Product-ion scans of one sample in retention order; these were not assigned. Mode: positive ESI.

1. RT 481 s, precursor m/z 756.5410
{122.071, 122},{200.155, 90},{207.128, 103},{216.144, 103},{256.135, 308},{258.144, 90},{274.147, 119},{320.153, 472},{321.141, 109},{322.159, 93},{472.266, 199},{501.323, 135},{532.335, 109},{584.389, 507},{585.366, 93},{696.495, 93},{697.527, 116},{756.539, 999}

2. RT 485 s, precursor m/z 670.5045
{175.135, 30},{177.089, 84},{239.090, 28},{316.103, 24},{334.124, 78},{337.237, 52},{360.207, 25},{384.283, 23},{429.234, 24},{446.248, 308},{447.256, 41},{486.349, 27},{558.374, 297},{559.379, 117},{560.384, 33},{564.793, 23},{630.351, 24},{670.500, 999}

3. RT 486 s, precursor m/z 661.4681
{133.061, 109},{197.082, 111},{207.055, 152},{225.077, 401},{276.123, 142},{359.203, 64},{374.216, 60},{377.192, 154},{416.276, 64},{420.288, 62},{434.250, 62},{489.318, 92},{549.326, 173},{601.435, 64},{607.360, 62},{658.502, 90},{659.501, 80},{661.466, 999}

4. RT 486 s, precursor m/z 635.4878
{161.065, 57},{171.068, 57},{190.129, 61},{201.156, 49},{245.190, 37},{264.122, 43},{295.178, 120},{311.189, 85},{312.168, 63},{353.233, 286},{354.231, 43},{409.215, 41},{453.401, 39},{470.166, 53},{593.452, 34},{633.399, 57},{635.485, 999}

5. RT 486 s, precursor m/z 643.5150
{177.087, 999},{178.078, 104},{193.117, 290},{194.122, 62},{226.075, 82},{249.148, 55},{260.184, 53},{266.192, 66},{335.682, 49},{337.230, 461},{338.236, 168},{352.190, 73},{354.255, 51},{395.319, 53},{472.296, 75},{497.375, 228},{498.380, 82},{643.510, 51}

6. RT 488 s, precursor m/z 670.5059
{175.127, 10},{181.047, 10},{239.091, 16},{276.127, 14},{286.179, 9},{316.111, 58},{334.126, 46},{335.131, 21},{428.240, 23},{429.248, 11},{446.249, 182},{447.253, 26},{468.152, 10},{558.376, 210},{559.380, 77},{560.391, 21},{616.777, 12},{670.503, 999}

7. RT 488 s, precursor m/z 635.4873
{124.094, 45},{186.126, 28},{198.104, 38},{228.189, 39},{253.139, 49},{255.161, 31},{260.169, 47},{282.139, 38},{295.193, 38},{311.184, 104},{353.227, 245},{354.228, 50},{362.267, 53},{521.346, 57},{575.418, 45},{593.462, 89},{632.852, 32},{635.486, 999}

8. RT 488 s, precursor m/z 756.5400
{108.066, 104},{202.080, 139},{246.152, 115},{257.140, 143},{274.142, 153},{292.159, 146},{302.140, 111},{319.122, 146},{320.153, 498},{417.289, 150},{463.310, 111},{472.269, 111},{575.424, 150},{576.418, 167},{584.397, 118},{585.390, 198},{696.515, 160},{756.536, 999}

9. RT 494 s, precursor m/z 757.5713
{175.095, 70},{261.066, 81},{267.089, 77},{319.131, 81},{333.248, 77},{376.256, 68},{392.255, 72},{431.246, 195},{432.235, 77},{433.231, 77},{515.377, 193},{516.383, 72},{517.389, 107},{561.380, 90},{645.456, 140},{649.381, 77},{696.523, 77},{757.573, 999}

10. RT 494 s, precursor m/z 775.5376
{130.159, 89},{149.044, 82},{214.153, 98},{260.166, 79},{263.094, 79},{265.070, 215},{285.097, 79},{294.193, 117},{299.056, 82},{309.075, 89},{391.277, 85},{518.945, 79},{551.284, 117},{609.283, 92},{663.413, 130},{664.417, 104},{773.083, 85},{775.533, 999}

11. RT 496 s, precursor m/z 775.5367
{122.100, 125},{130.160, 84},{193.086, 125},{217.111, 97},{221.083, 80},{249.084, 97},{258.104, 77},{267.085, 304},{285.094, 129},{335.218, 105},{341.168, 136},{505.286, 103},{533.263, 93},{551.280, 224},{607.366, 88},{663.417, 342},{664.418, 172},{775.540, 999}

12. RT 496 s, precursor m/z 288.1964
{146.063, 114},{147.066, 48},{159.071, 50},{160.081, 75},{175.066, 189},{185.978, 61},{186.059, 349},{187.058, 64},{188.066, 52},{188.176, 61},{189.078, 73},{196.074, 53},{200.075, 152},{201.077, 42},{202.081, 50},{270.192, 53},{286.182, 538},{288.200, 999}

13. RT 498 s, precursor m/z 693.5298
{117.096, 41},{159.131, 60},{196.137, 52},{239.152, 44},{245.093, 38},{311.181, 72},{325.177, 63},{353.228, 39},{369.219, 61},{389.251, 47},{411.271, 263},{412.273, 65},{412.397, 39},{418.230, 50},{511.394, 47},{527.247, 104},{691.460, 43},{693.531, 999}

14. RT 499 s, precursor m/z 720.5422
{232.136, 145},{234.154, 120},{235.157, 101},{250.113, 85},{260.131, 128},{278.139, 964},{324.145, 219},{346.271, 101},{390.262, 141},{436.269, 201},{437.281, 93},{452.300, 157},{496.293, 325},{497.287, 300},{548.407, 194},{608.414, 455},{609.416, 172},{720.552, 999}

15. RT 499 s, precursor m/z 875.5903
{259.102, 429},{277.110, 221},{287.090, 189},{290.175, 289},{305.104, 884},{306.112, 192},{316.155, 151},{323.115, 936},{324.118, 266},{334.171, 329},{445.257, 162},{700.474, 165},{704.440, 194},{760.509, 158},{812.605, 185},{872.627, 438},{873.631, 187},{875.591, 999}

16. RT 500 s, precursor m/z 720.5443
{206.128, 100},{260.129, 112},{278.137, 408},{279.142, 174},{280.157, 125},{322.160, 107},{324.145, 440},{384.165, 127},{390.261, 157},{436.267, 193},{437.271, 105},{452.304, 203},{454.281, 130},{496.294, 290},{548.393, 342},{608.413, 313},{609.420, 149},{720.544, 999}

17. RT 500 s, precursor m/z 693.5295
{156.145, 53},{165.062, 74},{175.035, 42},{261.153, 48},{270.150, 48},{274.198, 42},{285.102, 72},{299.276, 67},{311.187, 55},{353.236, 152},{411.274, 208},{412.277, 107},{480.243, 41},{527.264, 74},{529.268, 46},{629.508, 41},{652.478, 44},{693.530, 999}

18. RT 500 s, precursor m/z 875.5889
{213.091, 160},{231.101, 264},{243.104, 166},{259.098, 816},{261.111, 206},{277.106, 681},{287.090, 243},{305.107, 999},{306.109, 158},{323.115, 845},{324.118, 224},{380.178, 164},{703.448, 170},{815.580, 253},{816.570, 222},{872.620, 482},{873.623, 295},{875.583, 837}

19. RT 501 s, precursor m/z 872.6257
{259.101, 221},{277.113, 283},{287.089, 276},{288.156, 180},{290.165, 115},{305.104, 433},{306.111, 125},{323.114, 999},{324.115, 196},{333.171, 120},{362.166, 221},{380.171, 112},{643.409, 115},{700.479, 132},{703.446, 112},{815.560, 225},{870.615, 163},{872.623, 623}

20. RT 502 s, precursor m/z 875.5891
{241.084, 193},{259.098, 796},{261.112, 206},{277.108, 462},{287.095, 310},{295.116, 154},{305.103, 779},{323.115, 992},{324.116, 149},{362.164, 218},{379.168, 155},{643.411, 160},{700.476, 196},{703.435, 167},{815.572, 338},{872.623, 385},{873.635, 285},{875.589, 999}

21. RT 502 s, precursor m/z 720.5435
{234.144, 214},{260.133, 103},{261.133, 84},{278.140, 748},{279.143, 106},{280.159, 216},{324.146, 617},{325.144, 116},{346.283, 125},{364.286, 88},{390.271, 116},{436.266, 138},{496.285, 483},{497.295, 229},{548.391, 108},{608.417, 517},{609.423, 239},{720.545, 999}

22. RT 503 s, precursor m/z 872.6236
{213.089, 78},{241.087, 88},{259.097, 235},{261.115, 81},{277.105, 172},{287.094, 157},{288.153, 98},{305.104, 262},{323.114, 999},{324.122, 96},{362.161, 246},{379.169, 95},{380.181, 140},{648.375, 70},{703.447, 103},{755.539, 91},{812.598, 71},{872.626, 453}

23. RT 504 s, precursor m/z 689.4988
{144.083, 52},{207.105, 68},{239.053, 87},{241.058, 62},{261.164, 47},{272.187, 56},{284.996, 49},{327.249, 49},{465.250, 122},{467.254, 52},{478.012, 60},{577.374, 303},{578.386, 181},{593.699, 52},{618.492, 49},{628.519, 58},{687.422, 74},{689.500, 999}

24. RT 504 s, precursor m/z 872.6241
{213.085, 244},{231.099, 130},{241.088, 132},{259.095, 394},{270.153, 150},{277.102, 432},{287.088, 260},{288.163, 203},{305.108, 406},{323.114, 999},{335.165, 134},{342.128, 130},{362.160, 290},{588.354, 140},{700.480, 175},{813.612, 130},{870.614, 177},{872.623, 629}

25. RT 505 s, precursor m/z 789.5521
{207.107, 166},{235.097, 166},{279.089, 518},{281.103, 97},{317.180, 143},{348.187, 92},{393.150, 175},{450.222, 92},{505.288, 122},{549.386, 113},{565.294, 131},{618.420, 115},{677.448, 161},{678.449, 182},{679.433, 104},{786.578, 297},{787.588, 147},{789.557, 999}

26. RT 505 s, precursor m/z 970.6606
{252.178, 121},{310.176, 173},{326.179, 210},{327.168, 109},{337.172, 116},{345.174, 106},{354.177, 262},{372.177, 274},{375.182, 151},{378.171, 111},{390.200, 129},{400.186, 168},{401.177, 124},{418.189, 999},{419.190, 383},{798.522, 111},{910.632, 143},{970.660, 707}

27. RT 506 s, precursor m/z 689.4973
{143.090, 57},{189.086, 49},{221.044, 63},{231.089, 51},{235.049, 54},{298.131, 54},{304.238, 46},{391.177, 52},{447.239, 57},{465.254, 98},{466.258, 74},{558.138, 45},{576.416, 45},{577.376, 240},{578.372, 176},{579.402, 65},{618.507, 54},{689.500, 999}

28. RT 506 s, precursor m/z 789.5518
{205.085, 127},{234.161, 91},{235.099, 114},{243.061, 97},{251.093, 94},{279.088, 359},{280.084, 141},{505.278, 162},{547.287, 145},{562.341, 103},{565.310, 127},{617.411, 145},{674.477, 127},{677.430, 222},{679.446, 110},{786.576, 308},{787.594, 141},{789.555, 999}

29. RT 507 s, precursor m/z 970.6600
{280.166, 171},{304.315, 131},{309.164, 194},{326.177, 211},{344.181, 251},{354.166, 292},{372.177, 295},{382.153, 144},{400.183, 231},{418.189, 999},{419.197, 292},{486.269, 161},{687.412, 161},{738.502, 282},{798.516, 134},{910.639, 144},{911.653, 134},{970.663, 727}

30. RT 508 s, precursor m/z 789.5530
{145.101, 69},{205.085, 107},{207.099, 121},{235.100, 101},{260.157, 94},{279.090, 476},{297.097, 83},{353.151, 75},{505.275, 180},{565.297, 136},{617.405, 148},{674.468, 123},{675.451, 73},{677.427, 121},{729.534, 70},{786.589, 205},{787.594, 145},{789.549, 999}

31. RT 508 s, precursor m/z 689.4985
{120.087, 57},{222.041, 52},{241.077, 107},{253.116, 60},{297.130, 53},{347.191, 46},{353.115, 77},{422.187, 48},{431.100, 48},{459.313, 52},{465.240, 169},{503.317, 50},{549.471, 83},{550.483, 60},{575.420, 53},{577.372, 430},{578.375, 125},{689.499, 999}

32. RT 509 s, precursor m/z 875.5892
{197.100, 291},{241.092, 161},{259.100, 370},{260.165, 134},{277.102, 364},{287.093, 273},{290.172, 176},{305.106, 477},{306.110, 249},{323.111, 999},{362.163, 252},{379.182, 173},{412.228, 146},{532.301, 134},{812.615, 173},{872.614, 480},{873.636, 255},{875.588, 477}

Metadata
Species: Pseudomonas aeruginosa
MS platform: microTOF LC
Strain: PA14
Genotype: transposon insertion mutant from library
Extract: ethyl acetate/methanol
Project: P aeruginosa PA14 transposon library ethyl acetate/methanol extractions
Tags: proteomics
Accession: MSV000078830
